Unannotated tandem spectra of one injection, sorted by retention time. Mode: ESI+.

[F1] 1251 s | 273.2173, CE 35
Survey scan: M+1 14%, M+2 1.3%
114.128 <999>
255.056 <72>

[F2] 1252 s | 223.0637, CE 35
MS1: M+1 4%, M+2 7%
207.083 <999>
209.119 <99>

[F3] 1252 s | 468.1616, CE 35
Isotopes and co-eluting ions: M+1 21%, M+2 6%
362.245 <53>
380.280 <489>
382.261 <60>
406.289 <111>
424.242 <999>
450.085 <58>
458.956 <34>

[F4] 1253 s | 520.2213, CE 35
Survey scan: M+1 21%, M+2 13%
164.145 <54>
179.086 <64>
181.073 <184>
193.194 <38>
286.213 <59>
308.150 <57>
310.160 <155>
389.201 <347>
390.407 <283>
391.187 <999>
392.197 <144>
443.273 <60>
502.429 <38>
503.204 <81>

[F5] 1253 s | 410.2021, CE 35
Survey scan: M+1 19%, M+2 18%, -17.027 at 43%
248.924 <101>
356.985 <75>
374.382 <79>
375.071 <290>
391.665 <83>
392.761 <999>

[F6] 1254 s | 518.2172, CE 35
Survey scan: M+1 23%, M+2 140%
162.100 <56>
179.094 <177>
286.197 <50>
308.142 <175>
389.168 <999>
443.223 <45>
500.255 <30>

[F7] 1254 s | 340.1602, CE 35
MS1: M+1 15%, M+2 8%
105.020 <39>
127.104 <36>
230.982 <304>
249.131 <110>
280.336 <43>
287.083 <188>
304.318 <190>
305.006 <999>

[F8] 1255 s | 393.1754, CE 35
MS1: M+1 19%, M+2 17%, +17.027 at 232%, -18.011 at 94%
149.118 <175>
150.119 <103>
151.029 <102>
231.086 <89>
249.056 <209>
280.053 <55>
303.166 <54>
318.345 <79>
319.153 <142>
346.204 <63>
347.008 <186>
348.295 <51>
349.252 <57>
351.165 <63>
352.024 <101>
356.184 <76>
357.171 <234>
369.851 <53>
374.879 <999>
376.068 <82>
383.035 <69>
384.718 <56>

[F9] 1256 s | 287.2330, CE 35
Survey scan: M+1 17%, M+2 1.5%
86.121 <275>
130.161 <189>
132.176 <293>
182.131 <468>
183.231 <59>
200.144 <999>
201.229 <126>
228.233 <86>
241.258 <165>
269.087 <171>
270.096 <48>

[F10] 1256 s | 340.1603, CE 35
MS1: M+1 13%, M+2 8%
105.033 <36>
127.005 <34>
231.106 <282>
249.115 <104>
287.051 <200>
304.368 <236>
304.982 <999>

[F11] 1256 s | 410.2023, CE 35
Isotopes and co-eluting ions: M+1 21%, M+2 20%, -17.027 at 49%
249.149 <177>
339.000 <47>
356.943 <172>
373.991 <63>
374.973 <522>
392.061 <314>
392.816 <999>

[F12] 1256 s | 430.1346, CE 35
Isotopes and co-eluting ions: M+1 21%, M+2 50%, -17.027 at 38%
147.083 <30>
359.028 <33>
377.136 <124>
394.942 <999>
412.206 <224>
412.848 <624>

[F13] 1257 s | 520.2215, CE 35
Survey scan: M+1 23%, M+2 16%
164.166 <58>
181.111 <219>
193.196 <40>
286.161 <82>
310.215 <171>
389.234 <63>
390.440 <232>
391.212 <999>
443.283 <31>
502.557 <75>
503.392 <94>

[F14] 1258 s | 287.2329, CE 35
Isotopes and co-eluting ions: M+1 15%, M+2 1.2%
86.090 <300>
130.079 <246>
183.215 <64>
200.158 <999>
201.217 <115>
228.151 <97>
241.278 <240>
242.296 <35>
269.185 <30>

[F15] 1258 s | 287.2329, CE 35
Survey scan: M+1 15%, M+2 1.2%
86.082 <210>
130.146 <160>
131.082 <112>
132.130 <227>
133.148 <142>
200.181 <354>
201.156 <999>
228.225 <43>
229.244 <118>
242.295 <258>
246.888 <33>
270.161 <31>

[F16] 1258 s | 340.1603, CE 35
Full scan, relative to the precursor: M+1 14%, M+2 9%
105.103 <33>
127.003 <33>
230.975 <284>
249.088 <114>
280.324 <31>
287.198 <147>
304.213 <150>
304.970 <999>

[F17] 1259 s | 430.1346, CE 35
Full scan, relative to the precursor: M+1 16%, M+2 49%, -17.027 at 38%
377.155 <122>
394.364 <128>
395.072 <999>
411.737 <61>
412.345 <337>
412.986 <598>

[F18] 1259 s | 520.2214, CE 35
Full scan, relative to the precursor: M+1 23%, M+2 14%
164.144 <58>
181.079 <184>
193.141 <35>
286.110 <44>
310.104 <137>
389.287 <32>
391.115 <999>
443.312 <48>
502.269 <43>
503.244 <82>

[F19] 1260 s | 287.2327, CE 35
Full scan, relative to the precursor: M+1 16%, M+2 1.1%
130.114 <190>
132.153 <334>
182.210 <515>
183.162 <52>
200.195 <999>
201.166 <129>
210.165 <33>
241.219 <232>

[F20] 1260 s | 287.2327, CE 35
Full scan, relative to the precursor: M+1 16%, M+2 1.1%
86.092 <432>
113.124 <32>
130.080 <390>
131.116 <218>
132.105 <480>
133.111 <376>
182.193 <422>
183.126 <975>
200.248 <999>
211.074 <43>
228.283 <74>
229.250 <246>
242.114 <620>
246.831 <46>
269.967 <44>

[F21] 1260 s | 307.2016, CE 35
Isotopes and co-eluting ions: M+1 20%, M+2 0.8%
120.122 <659>
143.138 <71>
146.063 <456>
164.129 <72>
166.119 <415>
192.111 <389>
202.134 <81>
206.202 <32>
220.068 <523>
248.199 <42>
261.294 <195>
265.890 <999>
283.719 <56>
289.238 <51>

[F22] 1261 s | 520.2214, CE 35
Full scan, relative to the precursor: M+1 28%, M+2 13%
164.049 <76>
181.111 <214>
193.177 <32>
211.130 <41>
286.159 <58>
310.046 <183>
389.327 <55>
390.423 <128>
391.236 <999>
443.205 <33>
502.347 <54>
503.279 <67>

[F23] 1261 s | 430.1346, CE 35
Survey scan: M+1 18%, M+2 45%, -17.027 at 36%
147.163 <36>
342.154 <46>
358.999 <32>
377.027 <135>
394.098 <94>
394.961 <999>
402.086 <37>
411.737 <75>
420.651 <73>

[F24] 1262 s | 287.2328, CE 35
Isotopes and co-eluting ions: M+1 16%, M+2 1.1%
130.148 <194>
132.100 <321>
182.192 <509>
200.187 <999>
201.191 <95>
228.244 <116>
241.177 <257>

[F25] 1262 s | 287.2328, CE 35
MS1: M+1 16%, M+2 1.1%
86.096 <243>
87.090 <111>
130.072 <184>
131.145 <124>
132.137 <237>
133.131 <162>
182.226 <193>
200.222 <493>
201.244 <999>
229.272 <104>
241.250 <33>
246.834 <41>

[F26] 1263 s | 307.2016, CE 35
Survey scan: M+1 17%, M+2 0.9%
103.056 <36>
128.074 <33>
146.121 <470>
164.081 <71>
166.114 <534>
192.103 <490>
202.050 <117>
220.089 <556>
248.139 <42>
261.307 <203>
265.920 <999>
289.140 <63>

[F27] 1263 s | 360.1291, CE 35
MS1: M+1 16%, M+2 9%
127.101 <32>
144.997 <78>
231.137 <177>
248.940 <999>
266.036 <471>

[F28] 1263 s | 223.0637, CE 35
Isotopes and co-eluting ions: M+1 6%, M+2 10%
207.051 <999>
209.194 <93>

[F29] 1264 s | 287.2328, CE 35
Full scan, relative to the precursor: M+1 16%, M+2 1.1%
130.074 <283>
132.124 <322>
182.176 <589>
183.199 <69>
200.145 <999>
201.197 <121>
228.173 <94>
269.153 <36>

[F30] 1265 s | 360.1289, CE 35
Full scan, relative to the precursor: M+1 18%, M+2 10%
127.065 <32>
144.992 <86>
231.140 <180>
249.001 <999>
266.046 <472>

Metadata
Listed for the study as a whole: Physcomitrium patens, blank sample
Instrument: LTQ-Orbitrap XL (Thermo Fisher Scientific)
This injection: organism: Physcomitrium patens; strain: Gransden; tissue: gametophore
Dataset: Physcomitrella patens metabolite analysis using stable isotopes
